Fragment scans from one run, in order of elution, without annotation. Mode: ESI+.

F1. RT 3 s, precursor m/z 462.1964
[83.0505, 8%]
[87.0454, 6%]
[99.0444, 19%]
[111.0443, 17%]
[113.0611, 3%]
[125.0608, 2%]
[127.0770, 6%]
[129.0562, 7%]
[140.0722, 2%]
[155.0702, 100%]
[156.0758, 9%]
[173.0807, 14%]
[215.0915, 22%]
[217.1096, 3%]
[243.1262, 8%]
[389.1873, 3%]
[431.1912, 48%]
[432.1944, 14%]

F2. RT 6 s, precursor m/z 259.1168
[83.0505, 7%]
[87.0446, 17%]
[89.0612, 4%]
[111.0443, 15%]
[114.0915, 17%]
[127.0757, 7%]
[129.0547, 8%]
[155.0702, 100%]
[158.1199, 4%]
[173.0809, 26%]
[180.8907, 5%]
[197.8941, 6%]
[208.8864, 5%]
[213.8890, 5%]
[215.0912, 12%]
[215.9053, 5%]
[217.1104, 5%]
[225.8891, 2%]
[226.8932, 8%]
[259.1171, 16%]

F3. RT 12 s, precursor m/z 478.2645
[76.0361, 2%]
[83.0504, 3%]
[111.0450, 3%]
[129.0555, 3%]
[155.0702, 72%]
[156.0756, 12%]
[163.8178, 2%]
[173.0834, 16%]
[217.1104, 14%]
[261.1373, 3%]
[340.6930, 2%]
[387.9840, 2%]
[389.1867, 10%]
[390.1877, 3%]
[433.2064, 100%]
[434.2092, 36%]
[435.2161, 5%]
[478.2645, 62%]

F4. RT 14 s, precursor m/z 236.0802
[83.0868, 2%]
[89.0609, 2%]
[90.9781, 5%]
[111.0456, 7%]
[155.0702, 34%]
[156.0756, 4%]
[159.0351, 2%]
[159.0691, 2%]
[163.0277, 16%]
[169.9327, 20%]
[173.0809, 10%]
[177.0567, 4%]
[181.0399, 5%]
[181.0650, 5%]
[183.9149, 16%]
[185.9305, 5%]
[193.1000, 10%]
[201.9257, 19%]
[203.9382, 19%]
[213.9225, 100%]
[214.0854, 12%]
[214.9264, 6%]
[217.1097, 5%]
[219.9338, 10%]
[229.0772, 2%]
[231.9369, 17%]
[236.0803, 38%]

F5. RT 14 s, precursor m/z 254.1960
[81.0713, 11%]
[84.9609, 11%]
[89.0611, 55%]
[97.1026, 10%]
[103.0757, 94%]
[124.8719, 11%]
[133.0868, 14%]
[149.0728, 61%]
[156.9979, 12%]
[193.0993, 14%]
[209.1411, 57%]
[213.9226, 100%]
[231.9355, 14%]
[233.0145, 20%]

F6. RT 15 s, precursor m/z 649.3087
[83.0505, 6%]
[111.0453, 14%]
[128.8383, 4%]
[129.0562, 4%]
[155.0702, 100%]
[156.0757, 5%]
[173.0832, 18%]
[217.1107, 23%]
[306.3752, 4%]

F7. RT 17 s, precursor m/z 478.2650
[114.0916, 25%]
[127.0882, 9%]
[145.0513, 6%]
[155.0829, 3%]
[158.1197, 11%]
[167.1244, 5%]
[176.1282, 15%]
[198.9873, 4%]
[204.0205, 3%]
[214.9658, 3%]
[236.9449, 10%]
[245.1862, 13%]
[254.9514, 27%]
[278.9514, 100%]
[279.9529, 13%]
[283.0094, 6%]
[283.0414, 8%]
[283.1422, 22%]
[283.9865, 4%]
[289.2171, 9%]
[296.9665, 9%]
[302.0003, 8%]
[308.9626, 16%]
[320.9678, 15%]
[338.9717, 18%]
[356.8929, 9%]
[357.8939, 3%]
[358.8887, 3%]
[359.0044, 22%]
[374.8980, 28%]
[375.9056, 10%]
[376.8969, 13%]
[380.9836, 12%]
[381.1088, 44%]
[382.1190, 7%]
[399.0001, 8%]

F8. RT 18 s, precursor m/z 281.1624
[114.0916, 56%]
[115.0949, 3%]
[158.1175, 15%]
[212.8517, 2%]
[245.1857, 100%]
[246.1889, 14%]

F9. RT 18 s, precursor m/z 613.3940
[114.0916, 29%]
[158.1175, 88%]
[159.1209, 7%]
[289.2119, 100%]
[290.2150, 15%]

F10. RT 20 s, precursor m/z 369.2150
[112.8959, 2%]
[114.0915, 24%]
[132.1019, 3%]
[158.1174, 33%]
[159.1208, 2%]
[174.8957, 3%]
[176.1279, 78%]
[177.1315, 7%]
[194.0941, 11%]
[196.0911, 2%]
[196.8777, 11%]
[202.1435, 24%]
[203.1468, 3%]
[212.8516, 20%]
[214.8495, 3%]
[238.1201, 100%]
[239.1234, 13%]
[240.1170, 24%]
[245.1855, 31%]
[250.8074, 2%]
[289.2117, 26%]
[290.2150, 4%]
[369.2148, 19%]

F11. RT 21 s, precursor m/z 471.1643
[98.0614, 1%]
[112.8961, 4%]
[114.0918, 2%]
[114.8935, 2%]
[126.0565, 2%]
[127.0866, 5%]
[129.1023, 3%]
[155.0814, 4%]
[158.1178, 3%]
[174.8984, 6%]
[176.1280, 3%]
[180.9066, 1%]
[196.8780, 9%]
[197.1317, 1%]
[198.8761, 4%]
[212.8518, 30%]
[214.8501, 13%]
[216.8515, 1%]
[218.8630, 1%]
[234.8379, 1%]
[244.1289, 2%]
[250.8115, 1%]
[254.8669, 1%]
[261.9276, 3%]
[289.2116, 3%]
[304.8343, 2%]
[314.8054, 1%]
[316.8039, 3%]
[320.8084, 2%]
[322.8505, 1%]
[336.7810, 3%]
[336.9480, 4%]
[352.7620, 1%]
[368.7298, 2%]
[452.7282, 1%]
[471.1624, 100%]

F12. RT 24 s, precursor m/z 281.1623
[114.0915, 47%]
[115.0949, 3%]
[158.1175, 13%]
[245.1857, 100%]
[246.1889, 13%]

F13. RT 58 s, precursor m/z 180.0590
[110.0727, 1%]
[111.9686, 2%]
[114.0918, 2%]
[121.0662, 1%]
[123.0933, 3%]
[124.0507, 12%]
[129.9791, 1%]
[136.0759, 1%]
[138.0678, 1%]
[142.0611, 6%]
[147.0791, 2%]
[149.0709, 2%]
[149.1091, 1%]
[157.9761, 1%]
[163.0352, 1%]
[163.0524, 2%]
[163.1253, 1%]
[165.0354, 5%]
[174.9875, 2%]
[176.9824, 1%]
[180.0589, 100%]

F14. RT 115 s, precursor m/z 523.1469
[116.9634, 3%]
[160.9892, 3%]
[179.0000, 29%]
[271.0260, 16%]
[272.0286, 2%]
[288.0285, 17%]
[289.0364, 100%]
[290.0394, 15%]
[291.0377, 7%]
[306.0390, 4%]
[307.0451, 3%]

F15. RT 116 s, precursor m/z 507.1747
[119.0017, 2%]
[163.0276, 21%]
[181.0381, 6%]
[273.0642, 100%]
[274.0674, 12%]
[291.0747, 39%]
[292.0781, 5%]
[507.1736, 2%]

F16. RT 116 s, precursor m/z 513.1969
[151.0340, 20%]
[173.0184, 6%]
[173.0807, 4%]
[187.0079, 3%]
[213.0234, 3%]
[253.0546, 4%]
[257.0497, 19%]
[257.0986, 11%]
[258.0515, 3%]
[259.0751, 7%]
[279.0811, 100%]
[280.0846, 13%]
[385.0969, 4%]

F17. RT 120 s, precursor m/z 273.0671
[100.9914, 7%]
[110.0728, 4%]
[114.0916, 41%]
[115.0956, 2%]
[116.0723, 4%]
[119.0018, 21%]
[120.0822, 3%]
[123.0930, 3%]
[123.1186, 2%]
[124.0758, 5%]
[126.0929, 10%]
[137.0121, 12%]
[142.1226, 6%]
[145.0190, 7%]
[149.0723, 2%]
[158.1198, 4%]
[161.0137, 2%]
[163.0277, 100%]
[164.0312, 7%]
[170.1539, 29%]
[171.1590, 3%]
[181.0382, 33%]
[214.0624, 3%]
[255.0584, 6%]
[273.0643, 84%]

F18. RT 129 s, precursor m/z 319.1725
[79.9096, 1%]
[86.0970, 3%]
[110.0716, 1%]
[114.0929, 2%]
[120.0824, 1%]
[129.0541, 2%]
[188.0796, 2%]
[191.0867, 1%]
[214.0586, 3%]
[232.0694, 3%]
[303.0950, 5%]
[319.1725, 100%]

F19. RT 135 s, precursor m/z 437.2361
[84.0450, 1%]
[114.0918, 1%]
[116.0723, 1%]
[120.0820, 1%]
[155.0716, 1%]
[244.1328, 1%]
[437.2354, 100%]

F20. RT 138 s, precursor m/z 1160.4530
[84.0458, 14%]
[86.0970, 100%]
[88.0408, 7%]
[105.0673, 14%]
[181.0634, 16%]
[183.1154, 8%]
[185.0559, 8%]
[187.1077, 13%]
[199.0717, 10%]
[216.0980, 25%]
[217.0819, 17%]
[227.0659, 15%]
[229.1181, 22%]
[245.0766, 69%]
[258.1080, 19%]
[259.0965, 13%]
[276.1234, 10%]
[282.0769, 7%]
[294.1492, 10%]
[312.1547, 15%]
[340.1505, 26%]
[342.0929, 22%]
[346.1243, 9%]
[358.1675, 7%]
[360.1034, 42%]
[363.1506, 14%]
[391.1604, 12%]
[409.1711, 22%]
[455.1769, 43%]
[456.1807, 12%]
[584.2219, 22%]
[585.2335, 6%]
[681.2379, 10%]
[699.2465, 40%]
[700.2490, 15%]
[798.3230, 8%]

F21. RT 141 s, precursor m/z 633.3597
[111.0443, 4%]
[114.0916, 39%]
[115.0951, 2%]
[155.0702, 28%]
[156.0733, 2%]
[158.1175, 100%]
[159.1210, 9%]
[173.0807, 10%]
[217.1069, 4%]
[389.1804, 12%]
[390.1833, 3%]
[633.3586, 33%]

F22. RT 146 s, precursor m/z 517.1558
[229.0383, 2%]
[273.0644, 3%]
[301.0592, 100%]
[302.0625, 14%]
[319.0697, 36%]
[320.0733, 5%]

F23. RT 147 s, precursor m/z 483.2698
[83.0861, 20%]
[121.0761, 3%]
[123.0917, 2%]
[149.0709, 14%]
[167.0814, 100%]
[168.0850, 10%]
[193.0969, 3%]
[249.1595, 11%]
[250.1627, 2%]

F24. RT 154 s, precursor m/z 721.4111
[111.0443, 4%]
[114.0915, 39%]
[115.0949, 2%]
[155.0702, 29%]
[156.0735, 2%]
[158.1174, 100%]
[159.1208, 9%]
[173.0807, 8%]
[217.1068, 5%]
[389.1805, 2%]
[477.2327, 4%]
[721.4107, 31%]

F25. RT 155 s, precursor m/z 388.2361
[83.0497, 4%]
[95.0162, 6%]
[103.0757, 100%]
[104.0789, 6%]
[109.0318, 10%]
[111.0443, 7%]
[114.0916, 4%]
[121.0317, 4%]
[127.0752, 2%]
[129.0548, 3%]
[135.0471, 24%]
[140.0679, 2%]
[147.0471, 18%]
[147.1014, 45%]
[148.1048, 4%]
[155.0701, 39%]
[156.0738, 3%]
[158.1175, 2%]
[165.0574, 3%]
[173.0807, 12%]
[179.0733, 6%]
[191.0734, 4%]
[217.1068, 8%]
[223.0998, 3%]
[235.0992, 5%]
[345.1534, 2%]
[353.1985, 6%]
[371.2091, 3%]

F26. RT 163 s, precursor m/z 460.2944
[87.0452, 2%]
[89.0603, 3%]
[95.0163, 5%]
[102.0927, 2%]
[103.0757, 100%]
[104.0802, 5%]
[109.0330, 3%]
[110.0718, 4%]
[114.0915, 15%]
[121.0333, 5%]
[123.0917, 13%]
[133.0877, 3%]
[135.0471, 11%]
[136.0775, 7%]
[147.0490, 19%]
[147.1014, 35%]
[148.1071, 3%]
[149.0708, 5%]
[159.1037, 2%]
[165.0601, 3%]
[179.0734, 13%]
[189.0971, 2%]
[191.0762, 16%]
[191.1282, 4%]
[192.0776, 2%]
[235.0993, 8%]
[271.1591, 3%]
[397.2256, 7%]
[415.2432, 4%]
[460.2962, 7%]

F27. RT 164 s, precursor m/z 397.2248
[77.0067, 2%]
[89.0602, 5%]
[95.0163, 12%]
[103.0757, 100%]
[104.0791, 3%]
[109.0319, 5%]
[110.0715, 5%]
[120.0823, 2%]
[121.0320, 3%]
[123.0933, 6%]
[127.0882, 3%]
[133.0877, 3%]
[135.0472, 6%]
[145.0697, 2%]
[147.0471, 11%]
[147.1015, 16%]
[149.0710, 4%]
[155.0835, 3%]
[179.0757, 2%]
[191.0734, 4%]

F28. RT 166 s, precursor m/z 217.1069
[83.0497, 17%]
[85.0653, 3%]
[89.0237, 3%]
[89.0602, 11%]
[101.0600, 14%]
[111.0443, 68%]
[112.0475, 5%]
[127.0754, 5%]
[129.0546, 18%]
[147.0551, 4%]
[149.0708, 2%]
[155.0701, 100%]
[156.0735, 10%]
[173.0807, 88%]
[174.0840, 10%]
[175.0501, 6%]
[199.0962, 10%]
[217.1068, 66%]

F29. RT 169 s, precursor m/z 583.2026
[193.0968, 2%]
[303.0946, 100%]
[304.0979, 18%]

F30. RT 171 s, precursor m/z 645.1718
[84.9599, 3%]
[86.0969, 4%]
[116.0707, 8%]
[119.0017, 6%]
[137.0119, 2%]
[145.0169, 6%]
[163.0276, 56%]
[164.0311, 3%]
[181.0381, 15%]
[191.0225, 90%]
[192.0259, 5%]
[209.0330, 16%]
[365.0652, 100%]
[366.0685, 18%]
[383.0755, 19%]
[384.0791, 3%]
[599.2925, 2%]

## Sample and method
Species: Homo sapiens
Acquired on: Q Exactive
Study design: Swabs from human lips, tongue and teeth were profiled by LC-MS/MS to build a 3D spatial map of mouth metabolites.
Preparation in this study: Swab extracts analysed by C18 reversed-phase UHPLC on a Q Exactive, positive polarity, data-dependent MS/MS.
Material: mouth swab
Method: C18 RP-UHPLC, Q Exactive, positive mode
Dataset: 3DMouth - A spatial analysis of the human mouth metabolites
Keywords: Human, Swab, Mouth, Teeth
Repository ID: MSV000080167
